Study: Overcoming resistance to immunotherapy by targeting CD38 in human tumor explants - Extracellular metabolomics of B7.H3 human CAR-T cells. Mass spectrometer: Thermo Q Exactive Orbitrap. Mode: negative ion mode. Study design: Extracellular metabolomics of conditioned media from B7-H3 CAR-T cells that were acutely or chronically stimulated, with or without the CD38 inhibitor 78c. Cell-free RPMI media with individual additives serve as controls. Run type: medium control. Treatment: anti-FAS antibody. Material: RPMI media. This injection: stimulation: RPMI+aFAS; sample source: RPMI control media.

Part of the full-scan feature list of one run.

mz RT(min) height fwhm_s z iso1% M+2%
195.139 1.83 2.3e5 9 - - -
216.124 1.85 1.2e6 10 1 13 -
481.236 1.85 1.0e6 14 1 31 -
353.049 1.85 1.0e6 9 1 29 -
377.233 1.85 8.0e5 9 - - -
248.080 1.85 7.9e5 10 2 29 -
279.629 1.85 7.3e5 15 - - -
280.621 1.85 6.4e5 12 - - -
433.235 1.85 5.9e5 22 1 26 -
483.251 1.85 5.4e5 15 1 30 -
285.043 1.85 5.1e5 8 - - -
315.254 1.85 5.0e5 9 - - -
455.220 1.85 4.4e5 9 - - -
188.096 1.85 3.3e5 9 - - -
313.148 1.85 3.2e5 13 - - -
283.191 1.85 3.1e5 9 - - -
213.186 1.85 3.1e5 15 - - -
357.207 1.85 3.1e5 8 - - -
285.206 1.85 2.8e5 12 - - -
343.260 1.85 2.7e5 10 - - -
269.139 1.85 2.3e5 7 - - -
281.150 1.85 2.1e5 23 - - -
185.154 1.87 2.3e6 8 1 15 -
257.048 1.87 2.0e6 11 - - -
457.236 1.87 1.4e6 15 1 33 -
435.251 1.87 1.4e6 18 - - -
351.127 1.87 1.0e6 10 - - -
482.294 1.87 6.9e5 14 - - -
313.238 1.87 4.9e5 9 - - -
604.328 1.87 4.3e5 13 1 38 -
401.087 1.87 4.0e5 9 - - -
261.149 1.87 3.1e5 7 - - -
290.082 1.87 2.8e5 8 - - -
271.027 1.87 2.8e5 6 - - -
554.311 1.87 2.7e5 10 - - -
241.072 1.87 2.4e5 10 - - -
556.326 1.89 8.7e5 12 1 27 -
582.341 1.89 6.9e5 12 - - -
353.233 1.89 6.0e5 10 1 27 -
241.055 1.89 3.5e5 12 - - -
283.075 1.89 3.5e5 7 - - -
211.134 1.89 3.0e5 6 - - -
83.025 1.89 2.8e5 102 - - -
290.996 1.91 1.1e6 7 - - -
98.025 1.91 5.5e5 18 - - -
409.236 1.91 3.7e5 10 - - -
391.212 1.91 2.6e5 9 - - -
133.066 1.91 2.3e5 15 - - -
213.022 1.93 2.3e6 8 - - -
231.033 1.93 2.0e6 9 - - -
181.054 1.93 1.7e6 8 - - -
329.233 1.93 1.1e6 15 - - -
501.216 1.93 6.6e5 9 - - -
255.630 1.93 4.2e5 9 - - -
483.169 1.95 2.1e6 10 1 25 -
272.124 1.95 1.7e6 14 - - -
185.118 1.95 6.8e5 16 - - -
169.123 1.95 4.0e5 7 - - -
645.268 1.97 2.0e6 7 1 52 -
631.253 1.97 1.4e6 5 - - -
149.009 1.97 1.2e6 9 - - -
407.220 1.97 1.2e6 15 - - -
166.040 1.97 1.1e6 8 - - -
385.075 1.97 9.2e5 13 - - -
705.149 1.99 1.2e6 10 - - -
273.132 1.99 1.1e6 11 - - -
396.087 1.99 8.4e5 15 - - -
507.056 1.99 7.8e5 17 - - -
551.062 1.99 6.1e5 13 - - -
76.002 1.99 4.4e5 8 - - -
83.274 2.01 2.2e6 9 - - -
174.038 2.01 2.1e6 6 - - -
249.032 2.01 2.1e6 9 - - -
74.005 2.01 1.9e6 9 - - -
74.246 2.01 1.7e6 8 - - -
227.038 2.01 1.3e6 7 - - -
74.245 2.01 1.3e6 8 - - -
167.037 2.01 1.1e6 10 - - -
151.040 2.01 9.1e5 10 - - -
99.986 2.01 7.7e5 7 - - -
659.284 2.01 7.6e5 10 - - -
71.991 2.01 7.0e5 8 - - -
149.043 2.03 1.4e6 9 - - -
155.107 2.03 1.0e6 14 - - -
250.985 2.03 8.4e5 11 - - -
72.277 2.03 7.4e5 7 - - -
72.999 2.03 6.7e5 9 - - -
333.118 2.04 2.4e6 10 - - -
333.058 2.04 1.3e6 11 - - -
158.028 2.04 1.2e6 10 - - -
333.256 2.04 1.1e6 10 - - -
683.187 2.04 8.9e5 5 - - -
544.178 2.04 8.3e5 9 - - -
288.619 2.04 7.9e5 6 - - -
192.022 2.04 7.3e5 13 - - -
369.068 2.06 9.1e5 10 - - -
433.016 2.06 8.3e5 10 - - -
782.409 2.06 8.1e5 6 - - -
228.126 2.08 1.6e6 11 - - -
190.033 2.08 1.5e6 9 - - -
433.047 2.08 1.4e6 13 - - -
208.043 2.08 1.1e6 11 - - -
294.179 2.08 7.1e5 9 - - -
365.216 2.08 7.0e5 10 - - -
242.176 2.10 1.7e6 6 - - -
287.085 2.10 1.1e6 7 - - -
132.056 2.10 9.0e5 7 - - -
233.093 2.10 7.6e5 7 - - -
163.062 2.10 7.2e5 5 - - -
365.161 2.10 4.8e5 6 - - -
185.097 2.12 1.9e6 8 - - -
347.243 2.12 1.6e6 7 - - -
521.105 2.12 1.4e6 6 - - -
141.092 2.12 9.8e5 13 - - -
263.628 2.12 8.3e5 7 2 38 -
395.066 2.12 6.9e5 8 - - -
341.281 2.12 6.7e5 9 - - -
514.284 2.14 2.2e6 8 1 42 -
107.050 2.14 2.0e6 9 - - -
495.126 2.14 8.5e5 5 - - -
142.100 2.14 7.1e5 6 - - -
329.094 2.14 6.9e5 9 - - -
188.006 2.14 6.7e5 7 - - -
261.106 2.14 4.8e5 8 - - -
80.965 2.14 4.6e5 153 - - -
613.155 2.14 4.6e5 5 - - -
285.207 2.14 4.4e5 6 - - -
362.118 2.14 4.1e5 6 - - -
209.129 2.14 3.8e5 6 - - -
173.118 2.14 3.3e5 7 - - -
169.123 2.14 2.4e5 7 - - -
277.144 2.14 2.3e5 9 - - -
171.102 2.16 1.7e6 10 - - -
319.076 2.16 1.2e6 7 1 15 -
242.013 2.16 6.6e5 9 - - -
319.228 2.16 6.4e5 8 - - -
159.102 2.16 5.4e5 8 - - -
221.154 2.16 4.2e5 8 - - -
264.984 2.16 3.8e5 7 - - -
273.043 2.16 3.1e5 3 - - -
200.986 2.16 3.0e5 12 - - -
269.139 2.16 2.9e5 8 - - -
82.041 2.16 2.4e5 8 - - -
215.110 2.16 2.1e5 6 - - -
349.086 2.18 2.0e6 11 1 19 -
301.121 2.18 1.4e6 9 - - -
487.121 2.18 9.4e5 7 1 17 -
127.076 2.18 7.8e5 6 - - -
190.051 2.18 7.0e5 6 - - -
381.211 2.18 5.5e5 6 - - -
285.126 2.18 5.1e5 5 - - -
537.100 2.18 4.6e5 5 - - -
155.086 2.18 4.4e5 5 - - -
145.087 2.18 4.4e5 6 - - -
512.268 2.18 3.9e5 6 - - -
461.142 2.18 3.8e5 6 - - -
283.191 2.18 3.7e5 6 - - -
232.624 2.18 3.4e5 5 - - -
196.098 2.18 3.0e5 7 - - -
313.119 2.18 2.5e5 5 - - -
111.045 2.18 2.4e5 6 - - -
79.957 2.18 2.2e5 12 - - -
199.097 2.18 2.1e5 8 - - -
464.301 2.20 2.3e6 6 1 28 -
245.129 2.20 1.8e6 6 1 14 -
297.134 2.20 1.5e6 7 1 19 -
174.056 2.20 1.5e6 5 - - -
504.147 2.20 1.3e6 5 1 23 -
323.107 2.20 1.3e6 11 - - -
464.186 2.20 8.3e5 5 - - -
231.589 2.20 8.0e5 5 - - -
157.087 2.20 7.9e5 7 - - -
538.131 2.20 7.2e5 6 - - -
255.630 2.20 7.1e5 5 - - -
203.558 2.20 5.9e5 3 - - -
183.102 2.20 5.2e5 9 - - -
386.208 2.20 5.2e5 5 - - -
236.038 2.20 4.6e5 5 - - -
185.028 2.20 4.5e5 12 - - -
548.146 2.20 4.4e5 6 - - -
408.123 2.20 4.2e5 3 - - -
372.100 2.20 4.0e5 5 - - -
273.170 2.20 3.9e5 5 - - -
122.036 2.20 3.7e5 10 - - -
233.039 2.20 3.6e5 6 - - -
257.176 2.20 3.4e5 5 - - -
154.022 2.20 3.4e5 10 - - -
154.087 2.20 3.4e5 7 - - -
230.639 2.20 3.1e5 6 - - -
383.192 2.20 3.0e5 3 - - -
163.076 2.20 2.8e5 8 - - -
238.108 2.20 2.5e5 7 - - -
185.082 2.20 2.2e5 15 - - -
230.012 2.20 2.2e5 9 - - -
361.223 2.20 2.1e5 5 - - -
529.163 2.20 2.1e5 6 - - -
107.036 2.22 2.5e6 5 - - -
106.041 2.22 1.8e6 16 - - -
132.057 2.22 1.6e6 5 - - -
145.052 2.22 1.1e6 6 - - -
